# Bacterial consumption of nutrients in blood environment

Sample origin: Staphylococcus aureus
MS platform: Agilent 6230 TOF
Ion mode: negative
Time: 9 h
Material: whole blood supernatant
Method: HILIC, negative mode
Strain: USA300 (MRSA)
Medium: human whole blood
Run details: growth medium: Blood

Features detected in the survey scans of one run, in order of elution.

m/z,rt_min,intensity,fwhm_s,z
427.089,0.16,6.4e3,14,-
309.986,0.20,1.1e4,8,-
301.072,0.21,6.4e3,21,-
171.060,0.23,7.1e3,22,-
94.979,0.25,6.5e3,32,-
196.926,0.26,6.4e3,10,-
399.129,0.26,6.1e3,15,-
180.031,0.26,5.8e3,22,-
176.964,0.28,7.8e3,4,-
118.930,0.28,6.5e3,14,-
203.967,0.30,6.1e3,10,-
162.974,0.31,8.3e3,23,-
61.435,0.31,6.8e3,16,-
329.149,0.31,6.2e3,12,-
245.985,0.33,6.2e3,21,-
393.172,0.36,8.7e3,31,-
249.961,0.38,1.7e4,7,-
175.043,0.38,9.9e3,27,-
441.104,0.38,6.8e3,30,-
400.936,0.38,6.2e3,10,-
193.935,0.38,6.1e3,25,-
213.955,0.40,8.3e3,30,-
362.940,0.40,6.3e3,17,-
195.033,0.40,6.2e3,10,-
454.107,0.40,6.1e3,22,-
355.119,0.41,1.0e4,12,-
133.940,0.43,2.3e4,15,-
130.987,0.43,1.9e4,17,-
215.026,0.43,9.6e3,22,-
323.157,0.43,7.9e3,5,-
183.030,0.45,1.2e4,23,-
309.993,0.45,7.9e3,12,-
256.822,0.45,6.3e3,25,-
254.928,0.45,5.9e3,24,-
220.958,0.46,1.2e4,25,-
193.930,0.46,6.6e3,16,-
267.118,0.48,1.3e4,19,-
485.137,0.48,7.4e3,21,-
217.040,0.48,6.8e3,18,-
180.029,0.48,6.3e3,16,-
195.030,0.48,5.9e3,13,-
249.956,0.50,1.7e4,14,-
323.164,0.50,9.3e3,6,-
355.113,0.50,9.2e3,12,-
224.508,0.50,6.3e3,18,-
385.129,0.51,9.1e3,11,-
329.153,0.51,6.6e3,12,-
292.897,0.51,6.1e3,10,-
133.921,0.55,2.0e4,23,-
1037.992,0.55,9.5e3,19,-
133.947,0.56,2.2e4,23,-
214.008,0.56,6.8e3,9,-
203.963,0.56,6.6e3,20,-
309.988,0.58,8.9e3,12,-
84.005,0.58,6.3e3,7,-
242.094,0.60,7.5e3,13,-
427.087,0.60,6.3e3,12,-
169.834,0.60,6.3e3,36,-
211.940,0.63,2.4e4,16,-
288.929,0.63,8.8e3,17,-
286.928,0.63,6.0e3,6,-
309.155,0.65,9.1e3,9,-
323.160,0.65,8.6e3,10,-
400.941,0.65,6.2e3,6,-
249.962,0.66,1.6e4,21,-
264.939,0.66,1.3e4,18,-
248.040,0.68,7.3e3,13,-
723.533,0.71,3.1e4,15,1
401.944,0.71,2.6e4,5,1
888.494,0.71,2.5e4,15,1
751.563,0.71,1.1e4,14,1
455.054,0.73,2.9e4,6,-
190.990,0.73,2.8e4,11,-
498.927,0.73,2.4e4,12,-
344.978,0.73,1.7e4,17,-
1124.003,0.73,1.3e4,13,-
468.054,0.73,1.3e4,5,-
516.170,0.73,1.3e4,13,-
450.077,0.73,1.2e4,10,-
562.212,0.73,1.2e4,13,-
535.179,0.73,1.2e4,14,-
275.018,0.73,9.1e3,12,-
111.873,0.73,8.7e3,12,-
322.986,0.73,8.2e3,6,-
201.019,0.75,2.9e4,9,-
214.002,0.75,2.6e4,8,-
79.957,0.75,2.4e4,7,-
378.032,0.75,2.4e4,7,1
246.982,0.75,2.3e4,4,-
373.939,0.75,2.2e4,13,-
266.887,0.75,2.2e4,13,-
57.975,0.75,2.2e4,6,-
606.999,0.75,1.9e4,5,-
310.836,0.75,1.9e4,7,-
185.011,0.75,1.9e4,14,-
264.889,0.75,1.9e4,11,-
508.154,0.75,1.8e4,13,-
261.007,0.75,1.6e4,12,-
286.931,0.75,1.6e4,7,-
812.040,0.75,1.4e4,5,-
